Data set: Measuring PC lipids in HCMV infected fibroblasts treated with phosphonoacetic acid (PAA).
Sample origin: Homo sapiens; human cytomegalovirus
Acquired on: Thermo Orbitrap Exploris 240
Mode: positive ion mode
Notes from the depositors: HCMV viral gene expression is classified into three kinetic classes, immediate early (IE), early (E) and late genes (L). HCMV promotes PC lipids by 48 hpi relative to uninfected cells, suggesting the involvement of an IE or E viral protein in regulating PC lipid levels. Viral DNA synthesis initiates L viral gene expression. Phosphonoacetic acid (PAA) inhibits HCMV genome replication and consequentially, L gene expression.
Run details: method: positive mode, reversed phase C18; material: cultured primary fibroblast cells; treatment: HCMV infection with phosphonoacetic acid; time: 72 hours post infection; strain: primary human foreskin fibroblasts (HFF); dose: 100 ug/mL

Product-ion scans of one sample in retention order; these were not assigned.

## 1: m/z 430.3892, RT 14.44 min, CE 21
mass/charge	Rel. Int.
50.0397	36
60.0808	71
64.9776	123
73.0443	31
98.9844	53
114.8809	35
141.1720	35
158.9641	999
248.9863	35
257.7365	35
269.1571	33
311.2946	46
323.2465	35
350.3679	40
352.7101	32
357.4080	38
390.3362	31
430.3888	112

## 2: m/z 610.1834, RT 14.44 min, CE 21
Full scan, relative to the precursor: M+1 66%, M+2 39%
mass/charge	Rel. Int.
74.0966	113
125.0358	104
148.8542	89
221.0842	132
239.0952	136
285.0092	117
292.8455	111
355.0701	931
383.2434	112
537.5355	190
610.1836	999

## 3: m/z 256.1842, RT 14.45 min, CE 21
mass/charge	Rel. Int.
125.1074	9
194.0094	50
256.1841	999

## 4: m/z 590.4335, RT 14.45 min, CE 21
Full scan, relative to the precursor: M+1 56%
mass/charge	Rel. Int.
102.1276	999
164.8448	201
179.1659	198
342.7108	217
471.5444	286
590.4278	245

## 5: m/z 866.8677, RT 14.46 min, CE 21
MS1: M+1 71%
mass/charge	Rel. Int.
102.1277	999
127.7373	67
158.4370	62
168.7551	61
275.0727	71
759.1159	72

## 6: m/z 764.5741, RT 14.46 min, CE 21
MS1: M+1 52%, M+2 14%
mass/charge	Rel. Int.
102.1276	999
764.5738	356

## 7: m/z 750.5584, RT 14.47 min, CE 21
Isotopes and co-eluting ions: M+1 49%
mass/charge	Rel. Int.
88.1120	999
750.5578	522

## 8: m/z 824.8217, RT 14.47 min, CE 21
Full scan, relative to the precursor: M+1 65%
mass/charge	Rel. Int.
136.9732	995
187.1101	899
207.9913	867
254.2601	873
260.1942	845
269.8082	809
521.2325	956
551.4999	999

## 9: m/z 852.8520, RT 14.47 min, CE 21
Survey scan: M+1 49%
mass/charge	Rel. Int.
141.9659	558
141.9921	597
170.0429	770
436.5078	576
579.5345	999
691.4756	679
777.9717	696

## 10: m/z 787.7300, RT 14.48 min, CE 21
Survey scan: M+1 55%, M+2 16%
mass/charge	Rel. Int.
111.9253	11
158.9641	14
175.1488	11
184.0733	33
268.1244	11
269.9735	11
295.9926	13
419.3863	81
462.8643	10
511.4050	10
559.3423	10
586.0501	10
649.4804	11
787.7302	999

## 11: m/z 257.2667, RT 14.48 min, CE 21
mass/charge	Rel. Int.
68.9651	10
77.8789	11
126.1112	12
137.8250	9
170.8980	9
173.1344	9
195.0126	31
196.0057	23
197.0741	10
257.2668	999

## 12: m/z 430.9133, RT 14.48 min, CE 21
mass/charge	Rel. Int.
60.0809	75
64.9775	116
70.9632	32
98.9840	34
158.9640	999
208.9530	44
366.8226	31
430.9159	170

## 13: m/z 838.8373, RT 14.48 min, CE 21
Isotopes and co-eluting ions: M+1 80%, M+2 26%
mass/charge	Rel. Int.
94.0299	171
158.9641	360
203.0855	999
276.2766	196
278.1794	194
398.3468	170
430.9126	433
478.8837	180
510.3957	227
573.3999	192
656.5575	201
707.7301	231

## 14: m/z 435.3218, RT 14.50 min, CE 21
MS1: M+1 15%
mass/charge	Rel. Int.
93.9593	272
122.0648	274
144.1374	332
184.1904	300
259.7364	299
421.4782	290
435.3249	999

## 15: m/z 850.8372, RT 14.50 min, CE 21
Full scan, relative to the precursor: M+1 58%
mass/charge	Rel. Int.
170.1546	363
295.8196	310
432.0154	312
548.6975	300
577.5179	460
579.2266	380
697.8302	340
847.4984	333
850.8439	999

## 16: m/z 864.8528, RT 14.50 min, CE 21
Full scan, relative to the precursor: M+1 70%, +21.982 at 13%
mass/charge	Rel. Int.
102.1275	999
246.1293	724
270.8515	644
301.7306	785
501.3938	799
809.9580	693

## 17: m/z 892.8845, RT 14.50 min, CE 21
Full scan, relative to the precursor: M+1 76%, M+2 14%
mass/charge	Rel. Int.
102.1277	999
108.9988	38
125.1355	39
145.0816	38
249.3097	41
892.8918	102

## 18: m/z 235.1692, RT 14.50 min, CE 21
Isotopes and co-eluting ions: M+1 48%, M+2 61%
mass/charge	Rel. Int.
55.9223	10
66.0247	12
129.1090	11
160.9716	10
179.1069	27
205.7718	14
235.1692	999

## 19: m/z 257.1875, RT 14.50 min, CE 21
mass/charge	Rel. Int.
152.0801	10
175.0083	9
191.2107	11
195.0131	28
257.1874	999

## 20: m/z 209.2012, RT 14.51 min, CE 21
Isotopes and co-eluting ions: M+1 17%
mass/charge	Rel. Int.
149.0233	46
167.0340	6
209.2011	999

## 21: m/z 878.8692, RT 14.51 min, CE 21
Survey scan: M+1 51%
mass/charge	Rel. Int.
208.2256	949
355.9163	965
433.9570	918
674.9362	933
677.1800	999

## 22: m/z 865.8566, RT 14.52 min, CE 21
mass/charge	Rel. Int.
91.9364	606
102.1280	999
115.9975	568
122.9104	512
129.1098	532
313.7123	566
334.8768	668
855.6583	590

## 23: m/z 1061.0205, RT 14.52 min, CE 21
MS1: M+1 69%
mass/charge	Rel. Int.
147.1551	61
167.8180	49
272.0423	70
421.5084	63
545.5877	64
567.8181	54
884.3559	57
1061.0184	999

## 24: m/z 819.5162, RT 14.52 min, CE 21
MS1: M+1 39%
mass/charge	Rel. Int.
103.9762	778
140.9558	813
156.1747	804
169.8211	790
429.2377	999
775.4399	990

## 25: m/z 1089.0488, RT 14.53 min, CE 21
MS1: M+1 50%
mass/charge	Rel. Int.
138.0931	140
153.9352	125
252.8785	141
485.4552	144
693.2378	134
694.1722	152
722.9118	138
863.7563	137
1089.0492	999

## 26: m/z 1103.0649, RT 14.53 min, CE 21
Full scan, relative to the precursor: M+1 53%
mass/charge	Rel. Int.
302.7261	87
325.1689	100
350.9747	90
432.3917	92
849.2470	89
1043.6201	122
1103.0671	999

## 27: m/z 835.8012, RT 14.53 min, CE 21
mass/charge	Rel. Int.
144.9770	627
172.1697	999
355.0705	744
369.3518	896
370.3550	801
372.9404	686
551.2125	659

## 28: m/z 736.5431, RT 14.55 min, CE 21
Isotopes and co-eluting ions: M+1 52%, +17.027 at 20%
mass/charge	Rel. Int.
177.1535	31
279.2210	26
503.3154	23
551.3292	80
607.3911	122
663.4525	142
736.5421	999

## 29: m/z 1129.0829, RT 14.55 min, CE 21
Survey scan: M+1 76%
mass/charge	Rel. Int.
149.8163	72
181.1095	67
663.7170	79
685.6301	85
836.0908	73
1129.0802	999

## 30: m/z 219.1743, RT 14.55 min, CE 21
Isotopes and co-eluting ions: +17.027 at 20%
mass/charge	Rel. Int.
177.0909	27
200.9121	22
202.0654	34
202.0679	17
219.1744	999

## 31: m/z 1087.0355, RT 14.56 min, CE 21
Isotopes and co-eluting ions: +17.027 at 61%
mass/charge	Rel. Int.
167.8011	94
210.0849	101
253.8536	101
366.7318	86
436.7061	93
460.9736	86
733.2947	115
777.2415	94
1087.0400	999

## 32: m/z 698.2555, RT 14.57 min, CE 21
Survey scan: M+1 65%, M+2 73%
mass/charge	Rel. Int.
93.9687	213
102.1278	328
149.0447	243
152.9345	189
153.9581	207
166.1329	192
190.1374	217
239.0947	384
292.9095	201
295.1036	329
299.0617	288
369.1221	569
448.2997	197
569.1409	237
698.2560	999

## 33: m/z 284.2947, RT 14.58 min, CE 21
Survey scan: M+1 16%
mass/charge	Rel. Int.
284.0560	13
284.2946	999

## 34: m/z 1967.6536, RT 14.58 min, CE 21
mass/charge	Rel. Int.
174.8792	777
176.9735	795
280.5824	871
332.8118	804
348.9826	927
594.9424	999
615.6154	839
736.8782	870
826.3115	959
876.2227	893
1451.2786	873
1807.7328	993

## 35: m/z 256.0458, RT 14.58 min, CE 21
mass/charge	Rel. Int.
88.0756	91
125.1072	90
194.0092	608
256.0460	999

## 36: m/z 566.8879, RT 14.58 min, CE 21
mass/charge	Rel. Int.
78.1019	214
115.8544	219
158.9642	999
171.2054	260
281.2960	304
282.2794	321
282.2974	332
283.2831	605
293.8959	217
299.3056	376
300.3089	348
303.8925	242
303.9156	282
310.3107	343
310.3315	413
311.3143	647
327.3386	256
328.3409	467
430.9139	627

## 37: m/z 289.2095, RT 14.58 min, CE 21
mass/charge	Rel. Int.
66.9294	114
88.1121	999
145.8100	112
156.0537	115
239.0862	112

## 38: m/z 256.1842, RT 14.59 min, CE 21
mass/charge	Rel. Int.
125.1074	6
194.0093	45
256.1840	999

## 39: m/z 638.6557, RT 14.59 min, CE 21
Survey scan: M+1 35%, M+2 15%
mass/charge	Rel. Int.
77.8907	48
85.0120	49
102.1277	999
135.0612	49
344.1252	44
424.3874	60
537.5334	121
565.5644	87
638.6577	271

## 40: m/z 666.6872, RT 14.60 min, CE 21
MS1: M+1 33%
mass/charge	Rel. Int.
70.8825	46
102.1276	999
327.3351	44
356.7217	51
498.2779	67
553.3344	59
565.5648	160
666.6866	194
